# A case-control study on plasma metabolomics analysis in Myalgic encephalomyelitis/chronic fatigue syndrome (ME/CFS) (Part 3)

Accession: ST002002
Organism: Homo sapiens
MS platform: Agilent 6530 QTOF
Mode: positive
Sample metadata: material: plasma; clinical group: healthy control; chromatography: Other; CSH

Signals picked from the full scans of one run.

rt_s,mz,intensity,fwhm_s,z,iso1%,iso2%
78,231.138,2.5e3,4,-,-,-
78,271.224,2.2e3,14,-,-,-
78,400.311,2.1e3,3,-,-,-
79,350.295,6.8e3,5,-,-,-
79,283.261,4.4e3,12,-,-,-
79,253.234,3.2e3,5,-,-,-
79,151.096,4.6e3,33,-,-,-
79,924.012,3.6e3,7,-,-,-
79,173.076,2.3e3,3,-,-,-
80,548.338,2.4e3,3,-,-,-
80,212.195,5.9e3,18,-,-,-
80,281.166,3.3e3,4,-,-,-
80,390.286,3.2e3,5,-,-,-
80,338.093,2.9e3,25,-,-,-
81,126.092,2.2e3,8,-,-,-
81,272.260,5.0e3,10,-,-,-
81,440.218,2.7e3,5,-,-,-
81,301.291,2.3e3,5,-,-,-
81,145.081,2.2e3,9,-,-,-
82,152.049,5.1e3,8,-,-,-
82,258.101,5.2e3,6,-,-,-
82,151.099,3.5e3,4,-,-,-
83,163.102,2.3e3,7,-,-,-
83,125.090,6.3e3,5,-,-,-
83,453.231,3.2e3,17,-,-,-
84,391.287,2.8e3,4,-,-,-
84,348.306,2.5e3,7,-,-,-
84,272.149,2.4e3,5,-,-,-
84,150.107,2.2e3,7,-,-,-
84,128.105,2.1e3,7,-,-,-
84,299.255,2.6e3,11,-,-,-
85,228.203,3.0e3,4,-,-,-
85,133.141,2.5e3,14,-,-,-
86,302.145,3.0e3,8,-,-,-
86,924.020,2.8e3,7,-,-,-
86,380.279,3.0e3,8,-,-,-
87,126.097,2.8e3,7,-,-,-
87,224.128,2.7e3,7,-,-,-
87,383.325,2.6e3,7,-,-,-
87,214.188,2.3e3,4,-,-,-
87,239.149,4.2e3,27,-,-,-
87,167.015,3.1e3,13,-,-,-
88,255.232,4.3e3,17,-,-,-
88,228.206,2.6e3,3,-,-,-
88,218.123,3.2e3,11,-,-,-
89,205.189,3.6e3,12,-,-,-
89,325.325,2.5e3,3,-,-,-
89,301.288,2.4e3,3,-,-,-
89,127.082,2.1e3,10,-,-,-
89,332.331,4.3e3,2,-,-,-
89,230.247,2.4e3,12,-,-,-
90,554.393,6.5e3,2,-,-,-
90,679.164,5.8e3,3,1,27,92
90,350.254,5.1e3,3,-,-,-
90,586.231,4.5e3,3,-,-,-
90,683.160,2.8e3,3,-,-,-
90,576.285,2.6e3,3,-,-,-
90,621.202,2.6e3,4,-,-,-
90,219.205,2.6e3,4,-,-,-
90,533.900,2.2e3,9,-,-,-
90,546.913,6.2e3,4,-,-,-
90,602.299,5.1e3,5,1,34,-
90,139.121,4.5e3,8,-,-,-
90,168.116,2.8e3,4,-,-,-
90,621.209,2.2e3,4,-,-,-
91,547.924,4.6e3,23,1,47,-
91,587.227,4.2e3,4,-,-,-
91,519.331,3.6e3,3,-,-,-
91,810.591,2.8e3,3,-,-,-
91,214.093,3.1e3,5,-,-,-
92,272.261,4.0e3,4,-,-,-
92,138.125,5.2e3,52,-,-,-
92,610.376,2.1e3,3,-,-,-
92,299.256,2.1e3,5,-,-,-
93,305.247,3.4e3,4,-,-,-
93,206.091,2.8e3,7,-,-,-
93,130.104,3.0e3,4,-,-,-
93,144.114,2.1e3,10,-,-,-
94,301.147,5.3e3,9,-,-,-
94,924.021,3.1e3,9,-,-,-
94,480.330,2.9e3,3,-,-,-
94,196.134,2.3e3,8,-,-,-
94,214.090,3.5e3,7,-,-,-
94,145.085,2.3e3,6,-,-,-
94,173.077,2.3e3,6,-,-,-
95,403.231,8.6e3,2,-,-,-
95,250.989,4.8e3,5,-,-,-
95,898.611,4.1e3,3,1,51,-
95,458.335,3.4e3,5,-,-,-
95,942.638,2.3e3,3,-,-,-
95,490.338,2.3e3,2,-,-,-
95,231.136,2.2e3,8,-,-,-
95,854.583,5.4e3,3,1,51,-
95,390.279,3.5e3,4,-,-,-
95,559.948,2.8e3,12,-,-,-
95,217.108,2.5e3,3,-,-,-
96,504.347,4.5e3,4,-,-,-
96,331.278,3.4e3,3,-,-,-
96,380.278,3.2e3,4,-,-,-
96,270.019,3.0e3,5,-,-,-
96,308.205,2.7e3,11,-,-,-
96,271.220,2.5e3,2,-,-,-
96,146.154,2.2e3,19,-,-,-
96,255.231,5.4e3,5,-,-,-
97,293.246,4.8e3,3,-,-,-
97,360.253,4.8e3,3,-,-,-
97,415.216,2.2e3,5,-,-,-
98,283.263,4.5e3,4,-,-,-
98,144.173,4.1e3,34,-,-,-
98,276.198,3.3e3,9,-,-,-
98,218.123,2.9e3,10,-,-,-
98,168.116,2.5e3,4,-,-,-
98,302.141,2.3e3,4,-,-,-
98,323.195,4.5e3,7,-,-,-
98,139.113,4.3e3,7,-,-,-
99,228.106,3.3e3,23,-,-,-
99,206.098,2.2e3,3,-,-,-
99,544.337,2.2e3,3,-,-,-
99,533.907,2.1e3,15,-,-,-
99,332.328,7.9e3,4,-,-,-
99,228.207,3.6e3,10,-,-,-
99,611.245,2.9e3,5,-,-,-
99,440.216,2.8e3,8,-,-,-
100,414.321,6.7e3,5,-,-,-
100,166.099,7.1e3,57,-,-,-
100,370.293,4.1e3,3,-,-,-
100,123.086,2.2e3,5,-,-,-
101,330.243,5.2e3,3,-,-,-
101,331.273,3.5e3,3,-,-,-
101,139.122,4.7e3,5,-,-,-
101,246.240,2.8e3,16,-,-,-
102,125.096,8.0e3,9,-,-,-
102,281.247,2.6e3,10,-,-,-
102,480.342,6.6e3,5,-,-,-
103,341.351,8.9e3,2,-,-,-
103,214.088,4.0e3,6,-,-,-
103,140.076,2.5e3,9,-,-,-
104,283.260,5.3e3,13,-,-,-
104,272.259,4.7e3,8,-,-,-
104,276.204,2.4e3,3,-,-,-
104,330.333,2.4e3,18,-,-,-
104,323.199,3.5e3,6,-,-,-
104,138.906,2.2e3,10,-,-,-
105,178.121,6.3e3,53,-,-,-
105,302.142,2.7e3,9,-,-,-
105,267.253,2.3e3,12,-,-,-
105,167.011,2.2e3,4,-,-,-
105,350.301,8.8e3,5,-,-,-
106,380.279,4.2e3,9,-,-,-
106,237.172,2.5e3,6,-,-,-
106,352.106,2.2e3,11,-,-,-
107,391.283,3.4e3,19,-,-,-
107,301.143,6.4e3,26,-,-,-
107,482.361,4.1e3,4,-,-,-
107,559.951,2.6e3,7,-,-,-
108,346.239,7.0e3,4,-,-,-
108,347.246,3.6e3,2,-,-,-
108,331.280,4.1e3,6,-,-,-
108,139.122,4.0e3,8,-,-,-
108,214.193,2.9e3,21,-,-,-
109,367.268,2.6e3,7,-,-,-
109,162.113,2.2e3,3,-,-,-
110,548.368,2.9e3,5,-,-,-
110,224.126,2.7e3,4,-,-,-
110,200.074,6.2e3,16,-,-,-
110,226.211,5.7e3,44,-,-,-
110,426.200,2.6e3,11,-,-,-
110,343.296,2.3e3,3,-,-,-
111,136.065,3.6e3,3,-,-,-
111,128.106,2.9e3,4,-,-,-
111,693.179,2.3e3,4,-,-,-
111,748.033,2.2e3,4,-,-,-
111,599.244,8.3e3,4,-,-,-
111,532.336,6.2e3,4,-,-,-
111,151.094,3.9e3,5,-,-,-
111,228.205,3.9e3,6,-,-,-
111,616.312,3.4e3,5,-,-,-
111,205.188,2.7e3,25,-,-,-
112,258.102,4.2e3,4,-,-,-
112,390.286,3.4e3,7,-,-,-
112,242.121,5.6e3,53,-,-,-
112,255.233,4.4e3,3,-,-,-
112,246.242,2.9e3,7,-,-,-
112,391.288,2.8e3,5,-,-,-
112,167.016,2.5e3,9,-,-,-
113,272.265,5.1e3,4,-,-,-
113,924.015,3.2e3,99,-,-,-
113,301.293,2.9e3,6,-,-,-
114,402.356,8.8e3,4,1,27,-
114,214.093,3.7e3,8,-,-,-
114,304.299,7.2e3,3,-,-,-
114,166.101,5.9e3,5,-,-,-
114,276.198,3.4e3,17,-,-,-
114,535.910,2.7e3,25,1,48,-
114,157.116,2.2e3,5,-,-,-
114,183.120,2.2e3,5,-,-,-
115,250.987,6.6e3,86,-,-,-
115,367.268,2.6e3,3,-,-,-
115,302.147,2.3e3,4,-,-,-
115,239.148,3.7e3,23,-,-,-
